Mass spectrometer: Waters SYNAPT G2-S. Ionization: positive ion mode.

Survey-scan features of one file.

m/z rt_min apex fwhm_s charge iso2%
612.5106 8.07 5.8e2 28 - -
294.1819 8.07 5.5e2 20 - -
293.1885 8.07 4.9e2 28 - -
125.0261 8.07 4.9e2 56 - -
723.9690 8.07 4.2e2 32 - -
694.9959 8.07 3.8e2 35 - -
371.2285 8.07 3.8e2 45 - -
802.0380 8.07 3.5e2 17 - -
312.9665 8.07 3.4e2 28 - -
726.5366 8.13 1.9e3 17 - -
648.0584 8.13 1.8e3 25 - -
118.0656 8.13 1.6e3 20 - -
224.0915 8.13 1.3e3 20 - -
245.1504 8.13 1.3e3 24 - -
175.0533 8.13 1.2e3 15 - -
165.9746 8.13 1.1e3 40 - -
815.6991 8.13 8.8e2 21 - -
843.5639 8.13 7.3e2 15 - -
612.5198 8.13 7.1e2 35 - -
664.5327 8.13 7.0e2 20 - -
613.5153 8.13 6.1e2 37 - -
813.6768 8.13 5.6e2 65 - -
670.0440 8.13 5.0e2 37 - -
756.5050 8.13 4.5e2 32 - -
817.0329 8.13 4.5e2 32 - -
684.0123 8.13 4.3e2 25 - -
707.5605 8.21 1.8e3 15 - -
189.0174 8.21 1.7e3 35 - -
688.5848 8.21 1.7e3 20 - -
645.0536 8.21 1.6e3 15 - -
708.5599 8.21 1.6e3 15 - -
525.0406 8.21 1.4e3 32 - -
782.0559 8.21 1.3e3 15 2 -
719.5520 8.21 1.1e3 25 - -
395.0229 8.21 1.1e3 20 - -
800.0391 8.21 1.1e3 25 2 -
770.5695 8.21 1.0e3 20 2 -
430.1543 8.21 1.0e3 15 - -
147.9916 8.21 9.6e2 40 - -
793.0457 8.21 7.7e2 20 - -
104.0709 8.21 7.5e2 24 - -
781.5519 8.21 6.1e2 20 - -
761.5826 8.21 4.2e2 37 - -
745.5174 8.21 4.0e2 40 - -
195.1135 8.21 3.9e2 68 - -
211.1013 8.21 3.9e2 37 - -
806.5745 8.21 3.6e2 20 - -
200.1275 8.27 1.9e3 20 - -
142.1228 8.27 1.5e3 12 - -
832.5754 8.27 1.4e3 20 1 -
781.0561 8.27 1.4e3 25 - -
777.0647 8.27 1.3e3 20 - -
718.5536 8.27 1.3e3 28 - -
593.5403 8.27 1.3e3 25 - -
601.5216 8.27 1.3e3 15 - -
726.5427 8.27 1.1e3 28 2 -
789.5495 8.27 7.5e2 20 - -
108.9958 8.27 7.3e2 40 - -
126.1284 8.27 6.6e2 41 - -
323.1955 8.27 6.5e2 102 - -
332.5164 8.27 6.4e2 24 - -
657.0436 8.27 5.9e2 20 - -
675.5235 8.27 5.6e2 20 - -
545.0251 8.27 4.5e2 25 - -
294.9880 8.27 3.6e2 28 - -
604.5312 8.27 3.2e2 32 - -
161.0385 8.33 1.7e3 17 - -
157.1334 8.33 1.2e3 32 - -
171.1492 8.33 1.2e3 52 - -
206.1027 8.33 1.0e3 15 - -
168.0659 8.33 9.5e2 28 - -
156.1499 8.33 9.1e2 32 - -
139.0508 8.33 8.7e2 20 - -
230.0981 8.33 8.2e2 20 - -
121.0403 8.33 6.4e2 20 - -
142.0873 8.33 5.6e2 72 - -
787.6544 8.33 5.0e2 37 - -
243.1631 8.33 3.9e2 32 - -
344.0311 8.41 1.8e3 20 - -
205.0680 8.41 1.7e3 17 - -
174.1602 8.41 1.6e3 35 - -
115.0327 8.41 1.1e3 17 - -
315.1890 8.41 8.6e2 20 - -
327.1982 8.41 6.4e2 70 - -
434.1888 8.41 4.9e2 21 - -
195.1219 8.41 4.6e2 28 - -
227.1826 8.41 3.7e2 35 - -
762.2182 8.47 1.2e3 70 - -
239.1397 8.47 1.0e3 85 - -
279.1702 8.47 4.9e2 16 - -
127.0866 8.47 4.6e2 16 - -
348.1682 8.54 1.7e3 16 - -
202.0693 8.54 1.4e3 28 - -
399.0884 8.54 1.1e3 16 - -
340.2229 8.60 1.6e3 25 - -
218.1390 8.60 1.3e3 16 - -
220.1167 8.60 1.3e3 40 - -
328.2221 8.60 1.2e3 28 - -
267.1366 8.60 1.1e3 25 - -
159.0769 8.68 1.5e3 15 - -
207.0329 8.68 4.6e2 37 - -
266.9996 8.68 4.0e2 32 - -
266.1743 8.74 9.2e2 20 - -
162.9002 8.74 7.8e2 35 - -
204.4998 8.74 6.5e2 15 - -
836.2529 8.74 5.9e2 33 - -
226.1424 8.74 4.4e2 72 - -
156.0423 8.80 1.3e3 28 - -
436.7246 8.80 1.1e3 35 - -
221.1280 8.80 9.4e2 20 - -
712.5472 8.80 4.1e2 20 - -
356.7780 8.80 3.9e2 35 - -
210.1859 8.80 3.8e2 65 - -
348.3228 8.80 3.6e2 33 - -
192.1387 8.80 2.7e2 45 - -
430.2423 8.80 2.6e2 25 - -
321.1299 8.88 1.4e3 33 - -
436.0489 8.88 1.2e3 17 - -
550.6753 8.88 1.2e3 25 - -
244.0744 8.88 1.1e3 20 - -
298.8129 8.88 9.8e2 35 - -
478.7665 8.88 9.1e2 13 - -
468.7283 8.88 8.4e2 20 - -
652.6067 8.88 8.3e2 20 - -
526.6297 8.88 7.7e2 25 - -
453.2081 8.88 5.3e2 40 - -
674.5911 8.88 5.1e2 25 - -
576.6368 8.88 3.5e2 25 - -
180.8718 8.94 1.8e3 32 - -
372.7510 8.94 1.7e3 21 - -
510.6623 8.94 1.5e3 28 - -
365.1564 8.94 1.3e3 45 - -
375.2126 8.94 1.2e3 45 - -
229.0874 8.94 1.1e3 17 - -
201.1166 8.94 1.1e3 28 - -
196.0971 8.94 9.2e2 17 - -
754.5643 8.94 8.0e2 21 - -
158.0814 8.94 7.9e2 17 - -
606.6392 8.94 7.8e2 21 - -
444.6857 8.94 7.6e2 32 - -
354.7789 8.94 7.6e2 32 - -
512.6595 8.94 6.6e2 25 - -
456.6952 8.94 6.4e2 32 - -
492.6909 8.94 6.4e2 32 - -
522.6527 8.94 5.5e2 17 - -
646.5717 8.94 5.0e2 17 - -
790.5252 8.94 4.7e2 28 - -
594.6061 8.94 4.6e2 17 - -
571.2683 8.94 4.4e2 48 - -
374.7483 8.94 4.4e2 21 - -
689.1950 8.94 4.2e2 45 - -
792.5180 8.94 4.2e2 20 - -
113.1077 8.94 4.2e2 21 - -
285.3340 8.94 4.1e2 90 - -
799.2334 8.94 3.8e2 25 - -
351.1382 8.94 3.4e2 52 - -
584.5910 8.94 2.9e2 25 - -
552.6509 9.02 8.9e2 25 - -
412.7622 9.02 8.8e2 28 - -
692.5645 9.02 7.8e2 25 - -
728.5230 9.02 7.2e2 25 - -
439.1940 9.02 7.2e2 68 - -
395.1671 9.02 7.2e2 33 - -
782.1584 9.02 7.1e2 32 - -
574.6355 9.02 7.0e2 28 - -
347.1816 9.02 6.8e2 57 - -
335.1092 9.02 6.4e2 32 - -
242.1008 9.02 6.3e2 17 - -
528.6282 9.02 6.0e2 28 - -
554.6513 9.02 5.3e2 20 - -
552.6746 9.02 4.8e2 28 - -
483.2179 9.02 4.7e2 57 - -
550.6247 9.02 4.0e2 57 - -
533.3421 9.02 3.9e2 35 - -
222.8228 9.02 3.9e2 20 - -
551.6312 9.02 3.7e2 28 - -
291.0840 9.02 3.6e2 25 - -
233.0784 9.07 1.6e3 48 - -
292.1749 9.07 1.6e3 28 - -
277.1038 9.07 1.3e3 44 - -
690.5676 9.07 1.1e3 28 - -
409.1817 9.07 9.7e2 53 - -
481.1666 9.07 9.7e2 20 - -
664.5409 9.07 5.6e2 17 - -
800.2507 9.07 5.5e2 64 - -
210.0420 9.07 4.4e2 25 - -
300.8109 9.07 4.4e2 21 - -
701.4097 9.07 3.8e2 37 - -
284.3307 9.15 1.7e3 255 - -
224.1282 9.15 1.6e3 40 - -
230.1234 9.15 1.2e3 37 - -
269.1161 9.15 1.2e3 17 - -
393.1142 9.15 1.1e3 12 - -
351.0986 9.15 9.8e2 44 - -
387.2325 9.15 8.2e2 15 - -
141.0663 9.15 7.6e2 20 - -
801.2398 9.15 6.3e2 57 - -
396.7891 9.15 5.0e2 28 - -
497.2375 9.15 4.4e2 40 - -
262.1630 9.15 4.3e2 24 - -
